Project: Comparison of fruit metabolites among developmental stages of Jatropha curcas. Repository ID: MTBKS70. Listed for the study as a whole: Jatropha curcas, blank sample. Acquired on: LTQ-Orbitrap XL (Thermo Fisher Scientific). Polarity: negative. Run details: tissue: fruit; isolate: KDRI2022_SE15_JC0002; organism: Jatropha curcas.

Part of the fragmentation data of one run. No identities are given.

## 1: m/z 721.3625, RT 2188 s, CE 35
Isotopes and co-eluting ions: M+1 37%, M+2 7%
397.2297:9 483.2296:3 484.3704:4 674.9694:100

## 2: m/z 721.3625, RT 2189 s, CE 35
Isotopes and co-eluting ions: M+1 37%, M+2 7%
255.3165:2 256.1578:3 397.2213:5 398.1613:2 483.3148:3 484.2350:9 485.2256:12 675.4689:18 676.1433:100

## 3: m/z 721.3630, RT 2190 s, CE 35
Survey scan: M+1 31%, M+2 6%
397.0673:12 415.1035:2 483.2379:6 484.3006:9 674.4030:10 675.1196:100

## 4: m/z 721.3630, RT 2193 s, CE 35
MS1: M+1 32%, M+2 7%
255.1916:2 397.0066:9 415.2399:3 483.2444:11 484.2861:17 485.2772:3 674.9894:100

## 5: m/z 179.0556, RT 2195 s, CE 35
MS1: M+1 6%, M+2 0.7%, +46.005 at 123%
87.0849:10 89.0523:27 99.0801:2 100.9557:6 112.9482:6 117.1063:10 119.0491:12 130.9408:5 140.9743:5 143.0646:31 149.1397:5 158.9720:8 161.0709:100

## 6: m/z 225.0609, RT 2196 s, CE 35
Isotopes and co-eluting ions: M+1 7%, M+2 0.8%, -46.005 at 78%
179.0424:100 207.1076:3

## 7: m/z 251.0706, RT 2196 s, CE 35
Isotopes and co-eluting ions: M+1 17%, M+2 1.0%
206.1105:15 207.1492:100 208.0651:80 209.1044:18 222.1389:89 223.1360:87

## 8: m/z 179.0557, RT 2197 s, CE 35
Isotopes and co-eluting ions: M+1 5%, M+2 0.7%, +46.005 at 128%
85.0049:2 87.1167:6 88.9782:29 101.0454:4 113.0659:7 117.0410:6 118.9488:22 125.1577:3 130.9161:7 141.1209:5 143.0413:32 148.8675:7 159.0247:9 161.0676:100

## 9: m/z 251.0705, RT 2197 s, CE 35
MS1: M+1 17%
149.1398:16 179.1835:16 206.1721:23 207.1400:74 208.1014:80 222.1571:95 223.2103:100

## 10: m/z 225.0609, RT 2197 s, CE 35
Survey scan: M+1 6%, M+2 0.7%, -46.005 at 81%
178.9756:100 206.9894:3

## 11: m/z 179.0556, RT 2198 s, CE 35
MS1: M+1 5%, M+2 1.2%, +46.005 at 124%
87.0726:8 88.9378:28 99.1302:2 101.0424:7 113.0352:5 117.1122:8 119.1011:14 130.9366:12 141.0525:4 143.0645:31 149.1034:4 159.0070:8 160.9865:100

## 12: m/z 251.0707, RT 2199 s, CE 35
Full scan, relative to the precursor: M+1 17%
179.2187:17 207.0833:92 208.1669:61 209.2389:16 222.1756:92 223.1512:100

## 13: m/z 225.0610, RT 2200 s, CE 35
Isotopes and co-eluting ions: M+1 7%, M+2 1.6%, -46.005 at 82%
179.0025:100 207.0808:4

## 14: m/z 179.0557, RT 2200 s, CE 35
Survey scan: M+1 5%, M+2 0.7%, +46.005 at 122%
87.0395:7 89.0610:17 101.0288:4 112.9997:5 117.0127:4 119.0102:13 131.0628:7 141.0273:3 143.1100:24 149.0329:5 158.9927:5 161.0311:100

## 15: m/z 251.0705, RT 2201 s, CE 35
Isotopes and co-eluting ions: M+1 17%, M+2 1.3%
149.0724:15 179.1617:18 207.1321:96 208.1706:71 209.1639:22 222.0600:87 223.0759:100

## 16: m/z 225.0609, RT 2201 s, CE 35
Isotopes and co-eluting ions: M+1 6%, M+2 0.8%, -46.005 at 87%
179.0606:100 207.0616:3

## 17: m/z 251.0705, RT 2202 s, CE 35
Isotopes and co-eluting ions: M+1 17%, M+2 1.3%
146.1556:5 149.0988:7 168.9449:3 170.1379:2 179.1507:7 180.1705:13 181.1475:6 182.1471:4 194.2156:5 195.1510:5 207.2477:26 208.1286:100 209.1239:60 210.1957:8 222.1569:24 223.1391:79 224.1443:79 225.2038:3 237.1711:3

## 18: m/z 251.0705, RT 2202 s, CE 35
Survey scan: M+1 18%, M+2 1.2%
179.1593:15 206.1081:13 207.0886:100 208.1943:69 209.1262:16 222.1303:73 223.1926:91

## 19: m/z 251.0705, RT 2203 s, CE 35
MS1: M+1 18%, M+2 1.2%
106.0286:3 147.0877:3 149.1024:6 150.1392:5 170.1406:2 175.0624:2 179.1772:5 181.1748:7 194.2102:14 195.0798:4 196.0777:3 207.2323:30 208.1508:100 209.1184:65 210.2281:12 222.1564:13 223.1454:90 224.2176:86 234.1679:2

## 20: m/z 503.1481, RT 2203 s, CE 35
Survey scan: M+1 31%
251.0705:100

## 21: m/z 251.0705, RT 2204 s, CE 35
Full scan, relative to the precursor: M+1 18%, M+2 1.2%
206.1675:1 207.1569:3 208.1035:2 209.1634:1 222.1211:3 223.0892:3 251.0680:100

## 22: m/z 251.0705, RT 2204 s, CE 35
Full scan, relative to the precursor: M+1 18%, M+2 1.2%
105.0298:3 146.0298:4 147.0660:3 149.0672:6 150.1224:5 167.9885:3 179.1378:5 180.9248:6 182.0994:5 193.2193:5 195.1864:3 207.1712:26 208.1400:100 209.1027:73 210.1600:8 222.1431:23 223.1449:94 224.1758:91 234.1368:4 237.0453:5

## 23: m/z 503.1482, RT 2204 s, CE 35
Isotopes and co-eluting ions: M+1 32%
251.0735:100

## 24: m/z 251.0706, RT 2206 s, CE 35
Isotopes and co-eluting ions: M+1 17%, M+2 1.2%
179.1272:16 207.1741:77 208.1018:75 209.1643:14 222.0814:70 223.1896:100

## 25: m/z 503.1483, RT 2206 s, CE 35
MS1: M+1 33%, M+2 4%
251.0614:100

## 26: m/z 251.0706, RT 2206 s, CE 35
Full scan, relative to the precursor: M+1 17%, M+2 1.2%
106.0750:3 118.0771:2 149.1764:9 150.0299:7 169.8102:3 174.1053:2 175.1706:4 178.9249:7 180.1453:14 181.1411:8 182.2363:5 192.9927:6 195.1598:5 206.1493:13 207.2321:39 208.1205:94 209.1300:66 210.1738:8 222.1045:12 223.1504:100 224.1626:96 237.1313:3

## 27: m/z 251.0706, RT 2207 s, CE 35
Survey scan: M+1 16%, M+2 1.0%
179.1049:20 207.0905:85 208.0809:86 209.1241:22 222.0943:100 223.1662:90

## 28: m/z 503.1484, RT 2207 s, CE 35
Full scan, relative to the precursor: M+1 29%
251.0816:100

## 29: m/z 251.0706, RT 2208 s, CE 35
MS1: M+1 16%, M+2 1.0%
130.1258:2 149.0784:9 150.1348:9 170.1029:2 175.0698:2 180.1979:15 181.2029:6 182.1635:4 193.0770:3 194.2012:6 195.1813:6 196.1944:4 207.1642:28 208.1423:95 209.1617:59 210.2416:10 222.1301:15 223.1025:100 224.1899:87 237.1194:3

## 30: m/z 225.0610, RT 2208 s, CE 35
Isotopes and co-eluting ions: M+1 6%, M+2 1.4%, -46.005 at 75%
178.9934:100 207.1441:2

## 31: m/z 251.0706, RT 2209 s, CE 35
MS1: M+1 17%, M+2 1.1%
206.1199:17 207.1088:93 208.1346:83 209.1006:19 222.1871:83 223.0944:100

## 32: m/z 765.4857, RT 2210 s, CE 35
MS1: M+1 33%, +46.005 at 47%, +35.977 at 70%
721.3149:100

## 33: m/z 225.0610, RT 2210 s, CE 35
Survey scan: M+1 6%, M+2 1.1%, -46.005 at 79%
179.0362:100 207.1008:3

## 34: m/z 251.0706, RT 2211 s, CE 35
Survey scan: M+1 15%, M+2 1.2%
179.1462:21 207.1107:100 208.2007:80 222.0572:79 223.0804:93

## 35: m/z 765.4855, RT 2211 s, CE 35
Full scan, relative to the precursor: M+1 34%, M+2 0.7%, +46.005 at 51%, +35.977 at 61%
721.3041:100

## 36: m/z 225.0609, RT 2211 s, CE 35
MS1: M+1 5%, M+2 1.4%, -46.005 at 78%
178.9531:100 207.0634:3

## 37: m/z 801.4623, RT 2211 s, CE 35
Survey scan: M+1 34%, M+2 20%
721.3721:100 765.0407:16

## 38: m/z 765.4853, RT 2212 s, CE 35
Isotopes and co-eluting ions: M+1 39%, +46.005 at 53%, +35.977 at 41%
721.3271:100

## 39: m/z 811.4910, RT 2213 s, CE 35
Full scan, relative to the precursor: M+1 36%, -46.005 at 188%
401.1508:70 463.1149:69 649.4302:57 748.6806:46 753.9111:100 791.6812:69 792.8030:58 793.7308:57

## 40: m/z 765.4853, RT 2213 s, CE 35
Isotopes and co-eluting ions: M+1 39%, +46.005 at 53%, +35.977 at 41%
721.3719:100 722.3680:32
